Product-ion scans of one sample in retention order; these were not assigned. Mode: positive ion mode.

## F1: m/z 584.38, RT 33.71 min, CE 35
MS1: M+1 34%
| m/z | rel. int. |
|---|---|
| 226.132 | 125 |
| 331.120 | 37 |
| 340.335 | 63 |
| 357.238 | 999 |
| 456.339 | 238 |
| 475.293 | 54 |
| 492.811 | 47 |
| 524.360 | 70 |
| 526.139 | 82 |
| 526.839 | 47 |
| 534.835 | 358 |
| 535.601 | 142 |
| 566.297 | 36 |
| 567.456 | 36 |

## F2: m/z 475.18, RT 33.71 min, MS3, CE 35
| m/z | rel. int. |
|---|---|
| 203.138 | 40 |
| 231.101 | 179 |
| 245.131 | 331 |
| 285.209 | 37 |
| 310.198 | 37 |
| 328.148 | 198 |
| 346.109 | 299 |
| 411.191 | 69 |
| 412.300 | 41 |
| 414.248 | 60 |
| 429.254 | 34 |
| 439.275 | 324 |
| 447.234 | 283 |
| 457.179 | 999 |

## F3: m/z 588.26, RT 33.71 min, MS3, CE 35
| m/z | rel. int. |
|---|---|
| 231.104 | 62 |
| 243.116 | 46 |
| 328.238 | 101 |
| 346.239 | 153 |
| 358.322 | 220 |
| 423.245 | 53 |
| 441.291 | 73 |
| 457.282 | 176 |
| 469.233 | 71 |
| 524.167 | 82 |
| 542.269 | 223 |
| 544.391 | 98 |
| 552.325 | 402 |
| 570.342 | 999 |

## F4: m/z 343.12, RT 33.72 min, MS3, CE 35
| m/z | rel. int. |
|---|---|
| 196.177 | 23 |
| 197.052 | 63 |
| 214.088 | 506 |
| 226.158 | 27 |
| 244.141 | 175 |
| 315.168 | 129 |
| 325.255 | 81 |
| 326.145 | 999 |

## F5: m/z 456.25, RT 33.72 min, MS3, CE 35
| m/z | rel. int. |
|---|---|
| 197.157 | 52 |
| 214.050 | 95 |
| 307.276 | 51 |
| 325.285 | 999 |
| 340.293 | 227 |
| 357.211 | 117 |
| 385.275 | 75 |
| 438.753 | 197 |
| 439.363 | 462 |

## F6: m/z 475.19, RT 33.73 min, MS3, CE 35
| m/z | rel. int. |
|---|---|
| 203.127 | 43 |
| 213.100 | 56 |
| 231.103 | 236 |
| 245.021 | 447 |
| 328.139 | 250 |
| 346.229 | 311 |
| 411.175 | 50 |
| 412.156 | 106 |
| 414.252 | 47 |
| 421.277 | 60 |
| 429.104 | 74 |
| 439.216 | 260 |
| 447.170 | 344 |
| 457.173 | 999 |

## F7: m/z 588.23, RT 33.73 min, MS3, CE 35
| m/z | rel. int. |
|---|---|
| 231.132 | 114 |
| 326.217 | 54 |
| 328.235 | 137 |
| 346.141 | 201 |
| 358.189 | 302 |
| 395.380 | 41 |
| 441.404 | 56 |
| 457.272 | 196 |
| 524.353 | 82 |
| 534.264 | 92 |
| 542.323 | 174 |
| 544.302 | 149 |
| 552.235 | 297 |
| 570.271 | 999 |

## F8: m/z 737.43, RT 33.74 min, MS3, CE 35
| m/z | rel. int. |
|---|---|
| 292.147 | 37 |
| 294.199 | 50 |
| 323.306 | 48 |
| 353.236 | 55 |
| 369.280 | 387 |
| 377.198 | 41 |
| 405.292 | 100 |
| 436.186 | 77 |
| 498.333 | 62 |
| 549.389 | 222 |
| 634.443 | 74 |
| 644.285 | 72 |
| 662.428 | 999 |
| 719.473 | 61 |

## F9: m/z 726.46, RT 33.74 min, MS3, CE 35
| m/z | rel. int. |
|---|---|
| 356.194 | 46 |
| 358.189 | 79 |
| 441.047 | 147 |
| 469.208 | 304 |
| 482.396 | 176 |
| 500.218 | 52 |
| 533.421 | 70 |
| 597.435 | 153 |
| 629.206 | 44 |
| 634.816 | 30 |
| 644.391 | 121 |
| 662.527 | 999 |
| 698.433 | 390 |
| 708.336 | 237 |

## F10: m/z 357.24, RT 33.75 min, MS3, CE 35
| m/z | rel. int. |
|---|---|
| 198.164 | 77 |
| 226.132 | 999 |
| 242.300 | 33 |
| 243.206 | 53 |
| 244.294 | 24 |
| 260.168 | 117 |
| 339.303 | 165 |
| 340.283 | 259 |

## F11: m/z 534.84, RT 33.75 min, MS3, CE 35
| m/z | rel. int. |
|---|---|
| 444.223 | 176 |
| 453.317 | 73 |
| 461.783 | 268 |
| 468.133 | 85 |
| 478.277 | 89 |
| 485.649 | 112 |
| 486.433 | 55 |
| 497.295 | 205 |
| 498.419 | 78 |
| 508.948 | 61 |
| 517.644 | 442 |
| 518.406 | 99 |
| 526.237 | 999 |
| 526.970 | 445 |

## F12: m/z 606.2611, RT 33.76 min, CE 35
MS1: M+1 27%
| m/z | rel. int. |
|---|---|
| 217.012 | 30 |
| 230.963 | 42 |
| 245.006 | 204 |
| 346.153 | 125 |
| 358.196 | 58 |
| 376.218 | 197 |
| 439.257 | 31 |
| 447.322 | 47 |
| 457.216 | 166 |
| 475.273 | 999 |
| 552.338 | 37 |
| 560.251 | 41 |
| 570.186 | 114 |
| 588.317 | 321 |

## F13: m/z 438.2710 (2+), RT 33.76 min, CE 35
| m/z | rel. int. |
|---|---|
| 357.265 | 139 |
| 364.282 | 102 |
| 364.935 | 33 |
| 372.976 | 150 |
| 381.976 | 73 |
| 420.648 | 36 |
| 421.453 | 48 |
| 429.986 | 999 |
| 501.391 | 55 |
| 502.447 | 30 |
| 519.401 | 69 |
| 584.448 | 40 |
| 747.484 | 201 |
| 748.494 | 70 |

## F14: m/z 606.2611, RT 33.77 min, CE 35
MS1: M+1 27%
| m/z | rel. int. |
|---|---|
| 231.097 | 43 |
| 245.009 | 196 |
| 346.169 | 121 |
| 358.154 | 74 |
| 376.161 | 215 |
| 377.133 | 33 |
| 447.244 | 41 |
| 457.190 | 147 |
| 475.202 | 999 |
| 476.266 | 186 |
| 552.266 | 31 |
| 570.228 | 127 |
| 588.275 | 304 |
| 589.257 | 77 |

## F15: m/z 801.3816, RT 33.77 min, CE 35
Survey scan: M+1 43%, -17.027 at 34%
| m/z | rel. int. |
|---|---|
| 356.192 | 48 |
| 358.292 | 43 |
| 369.326 | 60 |
| 433.211 | 462 |
| 441.271 | 73 |
| 469.055 | 99 |
| 549.329 | 97 |
| 613.412 | 135 |
| 662.514 | 205 |
| 698.382 | 94 |
| 708.436 | 95 |
| 726.467 | 770 |
| 737.499 | 999 |
| 783.392 | 90 |

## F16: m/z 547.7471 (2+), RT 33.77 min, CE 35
| m/z | rel. int. |
|---|---|
| 417.417 | 60 |
| 449.503 | 101 |
| 482.279 | 79 |
| 482.921 | 32 |
| 489.677 | 56 |
| 490.491 | 45 |
| 491.363 | 42 |
| 498.731 | 999 |
| 499.384 | 196 |
| 536.279 | 44 |
| 538.564 | 64 |
| 539.388 | 77 |
| 617.544 | 37 |
| 678.347 | 35 |

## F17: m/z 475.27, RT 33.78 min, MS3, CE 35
| m/z | rel. int. |
|---|---|
| 185.027 | 45 |
| 213.018 | 57 |
| 227.160 | 64 |
| 231.097 | 213 |
| 245.103 | 505 |
| 328.211 | 279 |
| 346.223 | 310 |
| 411.201 | 57 |
| 412.220 | 91 |
| 414.219 | 100 |
| 429.274 | 58 |
| 439.286 | 356 |
| 447.200 | 340 |
| 457.216 | 999 |

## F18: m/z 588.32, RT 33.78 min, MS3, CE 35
| m/z | rel. int. |
|---|---|
| 243.177 | 85 |
| 328.089 | 149 |
| 346.230 | 130 |
| 358.239 | 509 |
| 423.323 | 53 |
| 437.167 | 71 |
| 441.393 | 46 |
| 457.140 | 75 |
| 482.081 | 45 |
| 534.275 | 88 |
| 542.415 | 139 |
| 544.214 | 90 |
| 552.362 | 391 |
| 570.286 | 999 |

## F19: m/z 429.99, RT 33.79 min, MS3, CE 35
| m/z | rel. int. |
|---|---|
| 275.201 | 108 |
| 308.662 | 68 |
| 341.871 | 151 |
| 350.466 | 97 |
| 355.906 | 679 |
| 357.293 | 255 |
| 364.251 | 400 |
| 364.900 | 77 |
| 372.130 | 72 |
| 373.449 | 219 |
| 407.067 | 212 |
| 412.447 | 201 |
| 421.152 | 999 |
| 421.961 | 285 |

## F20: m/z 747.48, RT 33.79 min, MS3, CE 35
| m/z | rel. int. |
|---|---|
| 226.116 | 95 |
| 242.217 | 35 |
| 243.318 | 28 |
| 339.691 | 46 |
| 340.385 | 37 |
| 357.326 | 999 |
| 391.290 | 34 |
| 456.247 | 159 |
| 616.479 | 60 |
| 701.549 | 41 |
| 712.409 | 25 |
| 729.524 | 61 |

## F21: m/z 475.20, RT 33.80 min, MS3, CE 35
| m/z | rel. int. |
|---|---|
| 203.162 | 62 |
| 213.062 | 33 |
| 227.127 | 40 |
| 230.998 | 151 |
| 245.083 | 432 |
| 310.137 | 31 |
| 328.190 | 165 |
| 346.246 | 240 |
| 412.181 | 71 |
| 421.260 | 30 |
| 429.111 | 39 |
| 439.234 | 264 |
| 447.198 | 322 |
| 457.197 | 999 |

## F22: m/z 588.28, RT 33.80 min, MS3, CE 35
| m/z | rel. int. |
|---|---|
| 231.140 | 75 |
| 243.095 | 91 |
| 328.256 | 157 |
| 346.136 | 131 |
| 358.172 | 228 |
| 441.186 | 112 |
| 455.268 | 70 |
| 457.224 | 95 |
| 524.199 | 129 |
| 534.427 | 106 |
| 542.262 | 251 |
| 544.455 | 107 |
| 552.240 | 470 |
| 570.238 | 999 |

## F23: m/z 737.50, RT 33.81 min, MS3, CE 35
| m/z | rel. int. |
|---|---|
| 294.332 | 29 |
| 323.284 | 47 |
| 369.264 | 289 |
| 377.357 | 33 |
| 405.183 | 40 |
| 480.317 | 37 |
| 482.547 | 38 |
| 498.413 | 40 |
| 547.335 | 41 |
| 549.223 | 119 |
| 565.523 | 26 |
| 634.487 | 46 |
| 662.474 | 999 |
| 719.602 | 31 |

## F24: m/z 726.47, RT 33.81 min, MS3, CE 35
| m/z | rel. int. |
|---|---|
| 353.375 | 105 |
| 356.185 | 56 |
| 358.336 | 72 |
| 441.226 | 141 |
| 451.363 | 78 |
| 469.179 | 151 |
| 482.432 | 220 |
| 597.471 | 320 |
| 634.355 | 87 |
| 643.529 | 53 |
| 644.380 | 73 |
| 662.540 | 999 |
| 698.515 | 228 |
| 708.559 | 203 |

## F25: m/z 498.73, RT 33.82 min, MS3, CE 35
| m/z | rel. int. |
|---|---|
| 211.903 | 35 |
| 352.211 | 20 |
| 379.161 | 24 |
| 400.847 | 84 |
| 417.394 | 78 |
| 433.145 | 78 |
| 440.682 | 57 |
| 441.802 | 78 |
| 442.498 | 41 |
| 449.462 | 999 |
| 460.921 | 21 |
| 481.449 | 22 |
| 489.988 | 357 |
| 490.951 | 34 |

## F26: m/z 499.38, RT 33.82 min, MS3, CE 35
| m/z | rel. int. |
|---|---|
| 197.040 | 65 |
| 384.297 | 53 |
| 392.734 | 49 |
| 400.902 | 167 |
| 417.374 | 102 |
| 433.173 | 69 |
| 434.032 | 33 |
| 440.736 | 48 |
| 442.324 | 28 |
| 449.452 | 999 |
| 451.220 | 38 |
| 481.492 | 34 |
| 490.036 | 403 |
| 491.091 | 26 |

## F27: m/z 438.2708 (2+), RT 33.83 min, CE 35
| m/z | rel. int. |
|---|---|
| 355.678 | 29 |
| 357.292 | 110 |
| 364.312 | 133 |
| 372.960 | 121 |
| 381.980 | 68 |
| 421.234 | 45 |
| 429.957 | 999 |
| 501.342 | 44 |
| 502.389 | 27 |
| 519.434 | 45 |
| 584.505 | 44 |
| 630.578 | 30 |
| 747.492 | 192 |
| 748.531 | 75 |

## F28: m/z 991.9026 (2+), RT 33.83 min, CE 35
| m/z | rel. int. |
|---|---|
| 1798.599 | 110 |
| 1888.469 | 184 |
| 1942.041 | 118 |
| 1949.916 | 392 |
| 1950.672 | 226 |
| 1953.136 | 335 |
| 1956.915 | 999 |
| 1961.732 | 421 |
| 1963.399 | 111 |
| 1967.780 | 128 |
| 1968.759 | 178 |
| 1971.352 | 164 |
| 1973.491 | 380 |
| 1982.912 | 584 |

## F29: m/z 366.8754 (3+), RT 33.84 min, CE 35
| m/z | rel. int. |
|---|---|
| 127.027 | 27 |
| 175.034 | 41 |
| 202.889 | 34 |
| 350.361 | 50 |
| 351.083 | 87 |
| 355.282 | 36 |
| 384.932 | 21 |
| 449.026 | 999 |
| 485.373 | 30 |
| 514.576 | 738 |
| 515.523 | 25 |
| 768.490 | 53 |
| 769.644 | 21 |

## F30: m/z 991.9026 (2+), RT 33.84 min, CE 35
| m/z | rel. int. |
|---|---|
| 657.214 | 121 |
| 765.234 | 176 |
| 846.190 | 915 |
| 948.321 | 142 |
| 1035.487 | 942 |
| 1238.476 | 789 |
| 1400.571 | 382 |
| 1529.563 | 999 |
| 1691.490 | 299 |
| 1927.658 | 122 |
| 1951.733 | 369 |
| 1966.900 | 144 |
| 1968.541 | 521 |
| 1977.646 | 361 |

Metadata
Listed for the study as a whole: food metagenome, blank sample
Instrument: LTQ-FT (Thermo Fisher Scientific)
Sample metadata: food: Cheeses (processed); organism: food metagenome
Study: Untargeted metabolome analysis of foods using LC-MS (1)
